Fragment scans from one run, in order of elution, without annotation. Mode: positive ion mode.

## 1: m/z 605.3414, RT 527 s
121.1004/41 131.0774/38 135.1162/48 173.1379/44 175.1551/37 191.0630/47 216.1832/38 221.1808/42 226.9605/39 234.2321/37 293.2243/42 317.1767/48 382.2837/40 401.9169/40 428.2795/42 441.2927/85 442.3024/45 467.2766/55 483.3062/54 485.2898/100 501.3156/45 543.3264/95 544.3257/45 545.3113/91 546.3127/45 582.3242/39 602.3324/44 603.3193/65

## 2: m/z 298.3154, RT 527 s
109.0645/24 116.1088/24 136.1222/22 144.1391/24 158.1472/23 162.0471/25 163.0875/34 167.1617/24 177.0567/25 190.9255/24 203.0788/26 208.1187/30 212.1173/32 219.0606/22 228.2312/100 231.0840/26 237.0766/23 251.9009/25 255.0518/34 255.0980/19 265.1031/22 269.1074/25 273.0541/21 273.0988/25 279.1711/24 280.9164/23 291.0743/24 295.0813/22

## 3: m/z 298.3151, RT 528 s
102.0903/34 118.0706/30 138.1287/38 138.9721/50 147.0761/31 158.1535/31 178.0643/37 179.0670/31 180.0031/34 180.1072/34 184.1118/32 184.8850/40 194.1038/42 197.0291/29 199.1191/40 219.0684/30 221.0799/36 227.9267/29 228.2301/100 229.2309/38 239.0694/31 250.1536/39 255.0948/35 258.2548/38 259.0999/31 273.0484/43 277.2088/57 291.0637/31

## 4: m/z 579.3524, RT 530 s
125.0968/3 161.1004/4 200.1279/3 241.3053/3 259.1987/5 263.1247/4 294.1545/4 298.1791/3 305.2593/4 323.2734/3 345.2541/4 360.3360/4 361.2320/12 363.2477/42 364.2522/11 372.9462/4 406.0680/3 433.2600/4 452.2302/3 459.2621/4 510.2208/5 514.2388/4 531.7347/5 552.3168/3 555.8774/3 576.2693/3 577.3246/100 577.4031/8

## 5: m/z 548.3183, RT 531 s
155.9633/2 157.0612/4 203.0710/3 235.1310/5 236.1269/2 236.9810/3 250.1779/4 251.1644/3 277.1754/3 278.1704/100 279.1768/16 282.1378/3 291.1063/3 296.1207/3 320.1078/4 396.2112/3 410.2270/3 412.2416/24 413.2442/4 428.2281/3 446.2088/5 447.2114/6 448.2009/3 449.1960/3 510.3191/3 545.3613/5 546.2904/14 546.3593/4

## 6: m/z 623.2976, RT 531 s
133.0647/30 195.0891/30 198.1002/35 309.1035/30 313.1971/30 315.1445/31 352.9055/40 461.2564/59 469.2155/42 476.2195/33 477.2275/60 477.2650/44 485.2254/47 487.2515/36 491.2649/32 514.0946/31 515.2438/76 531.2338/100 532.2399/53 549.2484/37 549.3041/30 551.2529/52 556.2363/41 559.2190/32 559.2488/76 562.1458/33 605.2733/99 621.3116/79

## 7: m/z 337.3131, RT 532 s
97.0964/30 107.0512/41 107.0862/28 111.1166/100 125.1328/31 127.1498/32 153.1632/30 157.1545/29 167.1739/28 199.2029/31 211.2395/31 213.2199/38 223.2335/28 243.0960/28 257.2449/51 258.9428/33 277.2220/31 278.1539/29 286.7233/41 289.1414/29 294.2389/30 297.3141/99 298.3140/57 303.7455/38 304.2452/36 312.7397/31 313.1989/31 335.2222/34

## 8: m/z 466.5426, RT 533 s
211.0631/90 242.2700/84 337.3002/100 376.7617/69 383.1591/71 383.2565/69 385.2267/78 418.1492/80 430.2664/78 446.4593/69

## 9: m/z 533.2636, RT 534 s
91.0511/10 119.0850/16 162.0951/11 163.1128/11 251.1544/14 259.1641/11 286.1543/12 292.1106/10 409.2436/15 448.2108/12 471.1945/12 471.2505/19 476.2505/14 478.2180/11 485.2052/11 487.2458/16 500.2187/19 501.2193/18 506.2617/11 515.2412/100 515.3322/11 516.2490/35 517.2488/19 518.2286/18 519.5071/11 520.2332/15 531.2801/17 531.3242/12

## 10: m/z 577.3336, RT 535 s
136.9896/7 219.0988/7 249.1412/9 263.1257/18 264.1220/13 271.1091/7 275.1946/8 277.2223/6 298.0528/7 301.1809/8 315.1947/7 320.0863/6 324.2517/6 361.2324/11 364.2603/7 406.8315/7 421.1914/7 421.7226/9 433.3067/8 449.2144/9 503.2285/7 548.2517/10 551.2944/8 559.1027/7 568.3649/7 573.8061/7 575.3075/100 575.4076/12

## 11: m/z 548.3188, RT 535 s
157.0600/8 185.0746/5 216.1246/6 221.0285/4 236.0418/4 239.1712/5 246.1438/5 251.1609/8 261.0581/5 267.1941/4 277.1638/4 278.1712/100 279.1740/19 283.2026/5 313.1732/4 325.1591/5 356.9146/5 412.2434/14 413.2509/12 417.1450/5 446.2098/8 447.2079/7 448.2145/10 510.2716/4 511.3274/8 545.3835/5 546.1140/7 546.3003/11

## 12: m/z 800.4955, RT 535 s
165.1298/34 197.1242/38 231.0960/29 238.9157/43 300.0904/32 303.1461/31 320.2323/28 323.1881/28 339.1665/55 347.1940/30 356.9033/30 362.9296/31 364.2454/100 365.2500/38 413.2477/31 430.2133/25 430.9195/30 431.2472/43 457.9932/33 459.2203/40 460.2236/39 484.3793/36 499.1737/28 583.1984/26 602.2996/33 613.3635/40 784.4830/37 797.5087/39

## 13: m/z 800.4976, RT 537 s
158.9657/65 165.1220/32 174.9469/40 261.0580/32 267.2005/29 331.2092/28 339.1698/91 339.2443/31 340.1678/46 343.0306/40 364.2411/85 365.2400/100 395.2371/36 410.2387/35 459.2210/97 460.2313/53 477.2328/40 478.2486/31 488.8706/29 546.2820/32 586.1146/29 613.3574/92 614.3409/31 622.3486/32 634.8989/31 691.2939/29 731.4324/30 797.4298/31

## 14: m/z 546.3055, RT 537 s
123.8691/4 148.1571/4 155.1519/4 203.0588/4 203.0928/4 221.0310/7 232.1652/5 235.1313/7 242.0887/4 244.0871/5 250.1736/9 278.1715/100 279.1747/28 283.1322/4 291.1060/6 301.1531/4 358.1451/4 396.2095/4 410.2262/7 412.2432/21 413.2486/18 423.3303/4 446.2119/14 447.2139/9 448.2088/6 449.1943/6 510.3249/6 511.3260/6

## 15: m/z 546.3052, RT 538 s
184.0733/3 203.0662/4 221.0308/5 223.0299/2 232.1658/3 235.1319/5 246.1444/4 250.1757/13 262.1421/4 278.1726/100 279.1756/16 291.1119/6 293.1035/3 394.2371/2 410.2308/5 411.2368/6 412.2443/25 413.2465/10 446.2046/12 447.2109/9 448.2115/7 449.2082/2 510.3164/7 511.3200/3 512.3233/3

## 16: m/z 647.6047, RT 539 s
109.0998/11 197.0378/6 224.0644/6 226.9576/7 286.2994/7 287.1251/5 289.9108/5 333.2665/6 335.2914/100 335.3408/7 336.0665/5 336.2943/12 337.3011/11 338.8928/5 371.1700/5 374.9681/6 376.3260/5 393.2418/6 408.1497/5 417.2876/5 436.2162/5 448.1439/6 488.4268/7 495.1401/6 579.3380/7 580.3526/8 630.9688/5 645.4849/6

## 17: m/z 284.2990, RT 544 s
105.1019/70 107.0822/63 116.9639/67 161.8216/78 186.1973/100 201.1264/75 202.0929/87 219.1754/72 219.9717/58 230.1257/63 233.8879/60 240.2404/68 247.2379/100 266.2547/58 268.2525/60 268.2949/65 272.1588/98 277.1693/62 282.2756/75

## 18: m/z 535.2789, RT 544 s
111.1130/49 162.9375/37 239.1619/49 241.0864/58 261.0677/38 301.1740/54 301.2086/41 317.1908/36 323.2454/39 419.2274/43 433.2163/39 434.2416/90 435.2464/100 436.2472/40 437.2641/45 445.9721/38 448.1857/37 448.2260/50 453.8073/36 488.2901/37 500.2237/55 507.2342/45 507.2734/99 508.2634/69 513.2478/37 515.2421/38 532.3899/62 533.2590/52

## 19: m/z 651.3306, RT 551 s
99.0459/8 219.0458/7 226.9536/11 359.2157/7 458.2265/8 459.2143/9 473.2397/7 475.2111/10 475.8100/7 487.2075/9 505.2419/7 516.2372/8 517.2631/7 525.6359/8 561.0529/7 561.2876/84 562.2842/17 563.2546/7 573.2751/8 575.2908/8 581.2486/7 589.2780/100 590.2846/43 591.2965/23 592.2878/12 601.2811/16 602.2733/9 633.3208/7

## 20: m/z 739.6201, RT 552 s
90.9714/5 226.9526/4 243.9471/11 252.8819/3 254.1199/4 285.0577/5 294.9373/5 303.1112/5 330.0112/4 380.3051/5 381.2953/100 382.2989/34 383.3015/4 385.2321/5 430.9051/3 487.2612/6 514.8179/4 518.2693/4 521.1914/5 542.2191/4 557.4471/4 666.8453/4 689.7770/5 702.5747/4 710.0223/4 721.8715/5 735.4642/4 737.3787/4

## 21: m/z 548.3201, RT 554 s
68.0946/4 109.0124/5 157.0651/4 162.9375/4 184.0714/6 203.0690/7 221.0317/7 232.1599/4 244.0902/4 250.1722/5 263.3139/4 272.8322/5 278.1711/100 279.1732/23 280.1809/6 305.1731/4 327.2259/4 380.2133/7 381.2241/7 412.2456/28 413.2527/8 446.2083/13 447.2089/10 449.2291/6 450.2019/4 475.2499/4 546.1219/4 548.3119/19

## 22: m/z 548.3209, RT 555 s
157.0592/6 201.0501/6 207.0660/6 221.0311/12 222.0428/8 250.1716/7 251.1585/9 253.0993/6 278.1703/100 279.1758/41 280.1827/8 313.1696/7 410.8839/8 411.2337/8 412.2447/15 413.2530/10 414.2717/7 415.2689/7 420.1951/9 424.3751/7 446.9139/8 447.2133/14 448.2122/16 476.2267/9 526.2336/8 534.5530/7 545.3591/7 546.0215/7

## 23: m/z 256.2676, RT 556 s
74.0414/74 97.1024/82 145.9271/79 187.9313/75 189.1830/75 208.9923/70 224.0314/63 237.2175/68 238.1349/100 238.2578/89 254.3040/77

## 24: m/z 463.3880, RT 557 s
123.1171/70 125.0593/73 126.1344/62 140.0701/65 151.0736/57 190.1698/60 211.1443/60 214.2414/83 220.0218/67 235.1253/86 242.2741/64 244.9741/57 319.2250/64 339.7173/84 378.7891/62 382.3106/76 385.2974/59 400.3659/65 403.3543/59 416.1617/68 416.2430/76 424.3259/81 445.3564/100 445.3879/84

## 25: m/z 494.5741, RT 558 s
99.0418/65 163.1255/57 199.0233/72 226.9502/86 243.2917/57 266.9825/60 288.9240/61 322.2440/51 339.3872/62 362.9256/100 378.8549/58 381.2916/93 382.3039/67 396.4170/49 407.1204/54 438.8759/60 457.1245/53 458.2315/51 460.2746/53 478.2876/50 492.2542/35 492.5341/53

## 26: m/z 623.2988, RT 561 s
170.1082/27 219.0401/27 226.9476/30 311.2920/35 359.3746/29 407.2295/33 420.8896/33 431.9163/31 447.2218/30 462.2074/29 475.2051/53 477.2324/55 488.2046/46 503.2422/43 505.2112/29 518.2611/33 521.2559/30 535.2693/35 545.2556/100 546.2608/69 562.2374/31 563.2606/65 564.2725/48 573.2463/63 577.3068/28 591.2419/34 605.2781/41 621.4343/99

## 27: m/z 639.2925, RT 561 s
226.9609/64 228.9621/58 249.0912/64 277.1431/57 279.1912/62 295.1054/57 320.1864/76 350.2161/67 355.1124/58 357.2271/57 364.9272/61 431.9204/82 453.2144/60 466.2370/64 492.1995/85 507.2691/61 508.2854/96 524.3368/61 535.2763/99 553.2712/78 553.3046/58 554.2853/94 560.2714/64 562.2714/89 577.2446/69 603.2726/65 636.8986/64 637.3070/100

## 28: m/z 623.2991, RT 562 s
231.1295/46 261.0938/52 270.1697/45 334.8782/55 340.3638/49 378.2553/49 404.2908/55 459.2176/49 463.2050/46 475.2053/51 476.2586/47 477.2095/47 486.2082/55 487.2373/53 499.2365/51 537.2788/53 545.2483/87 549.2734/48 563.3989/51 564.2669/72 565.2776/100 573.2554/74 574.2473/69 575.2571/86 575.3914/51 577.2608/60 605.2691/54 621.4293/71

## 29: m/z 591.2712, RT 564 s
137.0947/41 155.0803/47 169.9915/53 228.9501/45 422.8234/45 448.2286/40 458.2429/44 459.2087/47 460.2168/95 463.1709/41 468.1875/43 474.2534/40 478.2712/48 481.2881/40 485.2315/52 486.2109/86 487.2086/53 500.2129/47 504.2561/48 515.2413/64 523.3140/69 533.2459/57 549.2504/52 551.2938/65 559.2271/100 560.2388/54 567.2939/44 589.3992/63

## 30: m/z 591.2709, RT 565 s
129.0710/27 155.1077/31 157.0996/35 160.1376/26 233.1585/28 235.1229/37 241.0716/32 275.0962/33 326.1835/28 430.2350/28 431.2098/31 442.2158/32 460.2076/28 477.2753/54 485.2314/42 486.2083/33 495.5686/29 498.2221/27 504.2559/53 515.2383/43 522.2385/29 531.2403/100 532.2745/55 543.2335/36 559.2263/43 560.2341/30 563.2532/30 588.4086/54

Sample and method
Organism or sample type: Cyanobacteria
Instrument: maXis
Preparation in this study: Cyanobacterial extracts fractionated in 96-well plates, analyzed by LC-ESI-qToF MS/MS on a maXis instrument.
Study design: A library of chromatographic fractions from cyanobacteria collections was profiled by LC-MS/MS for molecular networking and natural product discovery. Runs are plate-well fractions plus DMSO and solvent blanks; no treatment comparison is designed.
Method: LC-ESI-qToF MS/MS, maXis
Title: Cyanobacteria
